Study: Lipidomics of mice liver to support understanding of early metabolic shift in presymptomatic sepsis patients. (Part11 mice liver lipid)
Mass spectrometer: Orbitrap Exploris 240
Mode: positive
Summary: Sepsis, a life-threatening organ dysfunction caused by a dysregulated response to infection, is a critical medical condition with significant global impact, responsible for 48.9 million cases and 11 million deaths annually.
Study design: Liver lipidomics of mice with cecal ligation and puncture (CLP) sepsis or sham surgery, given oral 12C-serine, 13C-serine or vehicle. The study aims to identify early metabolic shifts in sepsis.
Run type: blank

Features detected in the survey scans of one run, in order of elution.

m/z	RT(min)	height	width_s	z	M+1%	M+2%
606.865	21.08	8.4e4	7	-	-	-
566.829	21.08	7.4e4	7	-	-	-
634.817	21.08	7.4e4	6	-	-	-
702.803	21.08	7.1e4	6	-	-	-
482.860	21.08	6.6e4	12	-	-	-
414.876	21.08	6.5e4	7	-	-	-
554.854	21.08	6.5e4	10	-	-	-
622.841	21.08	6.1e4	9	-	-	-
316.869	21.08	5.0e4	5	-	-	-
402.902	21.09	7.8e4	18	1	21	-
278.901	21.09	7.6e4	12	-	-	-
306.852	21.10	8.8e4	7	-	-	-
362.866	21.12	1.4e5	14	-	-	-
294.878	21.12	1.4e5	18	-	-	-
284.870	21.12	6.5e4	8	-	-	-
476.846	21.15	4.9e4	12	-	-	-
469.800	21.16	1.9e5	4	-	-	-
336.931	21.16	1.3e5	5	-	-	-
378.979	21.16	1.2e5	5	-	-	-
514.810	21.16	1.1e5	3	-	-	-
430.794	21.16	1.1e5	5	-	-	-
424.837	21.16	1.0e5	20	-	-	-
426.802	21.16	4.9e4	5	-	-	-
736.543	21.19	1.6e5	3	-	-	-
201.008	21.19	1.3e5	4	-	-	-
220.039	21.19	1.2e5	3	-	-	-
200.972	21.19	9.1e4	3	-	-	-
220.003	21.19	7.0e4	7	-	-	-
243.019	21.19	6.4e4	4	-	-	-
336.967	21.19	5.7e4	3	-	-	-
334.915	21.23	1.0e5	27	-	-	-
486.867	21.23	7.2e4	21	-	-	-
200.972	21.30	5.1e4	4	-	-	-
